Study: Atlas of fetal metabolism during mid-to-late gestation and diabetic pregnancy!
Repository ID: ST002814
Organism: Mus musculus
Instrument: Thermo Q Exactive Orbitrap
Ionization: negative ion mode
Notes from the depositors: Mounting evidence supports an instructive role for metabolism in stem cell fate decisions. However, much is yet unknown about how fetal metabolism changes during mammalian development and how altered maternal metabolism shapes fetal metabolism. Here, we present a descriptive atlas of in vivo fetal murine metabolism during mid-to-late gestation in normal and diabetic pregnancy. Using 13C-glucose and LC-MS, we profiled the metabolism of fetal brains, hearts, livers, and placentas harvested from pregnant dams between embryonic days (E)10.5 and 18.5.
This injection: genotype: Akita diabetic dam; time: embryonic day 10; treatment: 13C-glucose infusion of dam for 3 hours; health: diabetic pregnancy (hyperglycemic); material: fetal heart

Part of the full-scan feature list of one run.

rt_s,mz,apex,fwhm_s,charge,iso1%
452,145.0498,9.2e4,31,-,-
452,232.0826,8.1e4,25,-,-
452,207.9896,5.4e4,28,-,-
452,125.9648,5.3e4,25,-,-
452,116.0343,5.0e4,41,-,-
452,936.6038,4.9e4,13,-,-
452,329.1247,4.4e4,76,-,-
452,145.0373,4.4e4,22,-,-
452,93.9716,3.3e4,19,-,-
452,248.9682,3.3e4,16,-,-
452,433.1333,3.0e4,15,-,-
452,73.5672,3.0e4,19,-,-
455,325.1256,3.2e5,25,1,29
455,288.0763,3.2e5,22,1,23
455,145.0411,1.1e5,19,-,-
455,331.1459,1.0e5,22,-,-
455,249.0628,7.3e4,28,-,-
455,328.1355,6.1e4,16,-,-
455,937.6021,5.3e4,16,-,-
455,209.0090,4.8e4,19,-,-
455,81.9517,4.7e4,19,-,-
458,127.0504,3.5e5,22,1,14
458,270.0659,2.9e5,28,1,31
458,123.9951,1.8e5,22,-,-
458,173.0449,1.5e5,47,-,-
458,148.0711,1.5e5,22,-,-
458,170.0453,1.1e5,35,-,-
458,349.0664,1.1e5,22,-,-
458,110.0073,1.0e5,22,-,-
458,146.0582,1.0e5,22,-,-
458,276.0859,9.9e4,28,-,-
458,395.0802,7.1e4,25,-,-
458,125.0346,4.8e4,22,-,-
458,164.9617,4.7e4,23,-,-
458,128.0067,4.6e4,19,-,-
458,350.0695,4.5e4,16,-,-
458,185.0451,4.3e4,57,-,-
458,309.1097,4.2e4,19,-,-
458,184.9880,4.0e4,75,-,-
458,202.0719,3.7e4,22,-,-
458,334.0721,3.6e4,19,-,-
458,313.1181,3.4e4,19,-,-
458,317.1303,3.3e4,13,-,-
458,254.2493,3.0e4,140,-,-
458,164.9896,3.0e4,19,-,-
461,787.1179,3.3e5,22,1,33
461,540.0543,3.2e5,22,1,18
461,912.1329,1.3e5,19,1,42
461,646.0494,1.1e5,31,-,-
461,145.0807,1.0e5,22,-,-
461,311.1100,1.0e5,22,1,29
461,73.5682,1.0e5,19,-,-
461,145.1076,9.1e4,25,-,-
461,596.0861,9.0e4,22,-,-
461,721.1003,8.7e4,19,-,-
461,257.1035,8.0e4,19,-,-
461,771.0642,7.7e4,28,-,-
461,365.1369,6.5e4,34,-,-
461,771.1228,6.1e4,16,-,-
461,846.1148,5.9e4,16,-,-
461,896.0773,5.3e4,25,-,-
461,188.1035,5.2e4,16,-,-
461,241.0120,5.0e4,26,-,-
461,216.0301,4.3e4,19,-,-
461,111.0191,4.0e4,44,-,-
461,316.0349,4.0e4,19,-,-
461,523.0301,4.0e4,22,-,-
461,351.0731,3.7e4,16,-,-
461,182.9784,3.7e4,170,-,-
461,95.0239,3.3e4,19,-,-
461,273.0758,3.3e4,22,-,-
461,114.9571,3.3e4,349,-,-
461,253.0572,2.9e4,19,-,-
461,121.0432,2.6e4,19,-,-
465,113.0346,2.6e5,23,-,-
465,279.0774,2.3e5,38,-,-
465,521.0342,2.3e5,31,-,-
465,569.1874,1.3e5,16,-,-
465,292.0593,1.2e5,19,-,-
465,182.9556,1.1e5,62,-,-
465,396.0191,9.2e4,34,-,-
465,286.9784,9.2e4,38,-,-
465,182.8961,8.2e4,16,-,-
465,255.0094,8.0e4,32,-,-
465,391.1034,7.5e4,19,-,-
465,320.0660,7.5e4,35,-,-
465,167.0431,6.8e4,29,-,-
465,273.0004,6.8e4,38,-,-
465,256.0612,6.7e4,19,-,-
465,121.0398,6.7e4,32,-,-
465,396.0065,5.6e4,31,-,-
465,173.0351,5.0e4,26,-,-
465,411.9838,4.5e4,16,-,-
465,446.1457,4.4e4,13,-,-
465,667.1210,4.1e4,19,-,-
465,361.0930,4.1e4,26,-,-
465,157.0864,3.4e4,152,-,-
468,297.9730,3.4e5,44,-,-
468,444.1728,2.1e5,22,-,-
468,466.1240,1.8e5,19,-,-
468,264.1094,1.6e5,22,-,-
468,471.1054,1.3e5,19,-,-
468,343.0820,1.3e5,47,-,-
468,321.1307,1.0e5,23,-,-
468,196.0285,9.1e4,22,-,-
468,266.0886,9.0e4,26,-,-
468,191.0558,8.8e4,56,-,-
468,165.0757,5.9e4,23,-,-
468,418.1143,5.2e4,13,-,-
468,299.9695,4.5e4,38,-,-
468,249.0553,3.5e4,16,-,-
468,272.1088,3.5e4,19,-,-
468,298.9724,3.4e4,38,-,-
468,210.0405,2.4e4,35,-,-
471,411.0754,3.3e5,16,1,25
471,221.0770,1.5e5,22,-,-
471,175.0606,1.2e5,69,-,-
471,299.0250,1.2e5,29,-,-
471,417.0956,1.0e5,16,-,-
471,115.0390,8.2e4,82,-,-
471,193.0351,8.1e4,44,-,-
471,377.0025,8.0e4,19,-,-
471,556.1064,7.2e4,13,-,-
471,414.0853,3.9e4,13,-,-
471,233.0205,3.8e4,41,-,-
471,171.0294,3.7e4,41,-,-
471,449.1092,3.3e4,13,-,-
471,137.0348,2.5e4,16,-,-
471,376.0064,2.1e4,13,-,-
474,149.0548,3.1e5,16,-,-
474,183.0295,1.4e5,38,-,-
474,324.0941,1.1e5,19,-,-
474,453.0740,1.0e5,13,-,-
474,306.2200,6.3e4,19,-,-
474,186.0402,5.7e4,57,-,-
474,308.0428,5.2e4,13,-,-
474,185.0278,4.5e4,117,-,-
474,201.0402,4.2e4,41,-,-
474,94.9919,4.0e4,101,-,-
474,326.1093,3.8e4,16,-,-
474,434.1241,3.0e4,22,-,-
474,95.0043,2.3e4,16,-,-
477,593.1449,3.2e5,13,1,42
477,131.0001,2.2e5,22,-,-
477,173.0085,2.0e5,34,-,-
477,150.0581,1.8e5,13,-,-
477,271.0611,1.6e5,13,-,-
477,328.0589,1.3e5,16,-,-
477,293.0431,1.3e5,13,-,-
477,599.1650,1.1e5,13,-,-
477,217.0829,1.0e5,22,-,-
477,302.0997,7.4e4,19,-,-
477,203.0558,7.3e4,88,-,-
477,286.0443,6.0e4,19,-,-
477,613.1615,5.9e4,13,-,-
477,290.0636,5.8e4,16,-,-
477,286.1899,5.0e4,19,-,-
477,286.0736,4.8e4,12,-,-
477,295.0943,4.7e4,19,-,-
477,139.0062,4.1e4,66,-,-
477,199.0373,3.7e4,19,-,-
477,155.0341,3.6e4,31,-,-
477,302.0555,3.4e4,37,-,-
477,112.0111,3.4e4,19,-,-
477,285.9936,3.0e4,13,-,-
477,76.5194,3.0e4,13,-,-
477,158.9928,2.4e4,26,-,-
480,145.9975,2.5e5,15,-,-
480,307.1152,2.4e5,19,-,-
480,168.0240,2.2e5,22,-,-
480,130.0410,2.0e5,13,-,-
480,144.0056,1.9e5,53,-,-
480,320.0114,1.0e5,18,-,-
480,180.0297,8.6e4,31,-,-
480,272.0895,8.0e4,34,-,-
480,306.0954,7.8e4,15,-,-
480,112.9600,7.5e4,804,-,-
480,306.1363,7.1e4,22,-,-
480,418.0696,6.6e4,15,-,-
480,162.9573,6.6e4,734,-,-
480,521.1329,6.4e4,12,-,-
480,107.0444,5.5e4,25,-,-
480,306.0217,4.7e4,22,-,-
480,144.0659,4.7e4,37,-,-
480,243.0626,4.6e4,15,-,-
480,181.0251,4.5e4,31,-,-
480,217.0142,3.2e4,19,-,-
480,105.9350,2.7e4,404,-,-
480,110.0238,2.7e4,44,-,-
480,99.0441,2.7e4,37,-,-
483,469.1265,3.3e5,18,1,29
483,146.0510,3.3e5,15,-,-
483,489.1431,2.4e5,21,1,24
483,146.0695,2.2e5,18,-,-
483,204.0511,1.8e5,18,-,-
483,182.9881,1.2e5,18,-,-
483,475.1469,1.0e5,18,-,-
483,146.0313,9.5e4,21,-,-
483,397.1150,8.8e4,15,-,-
483,292.0677,7.5e4,21,1,31
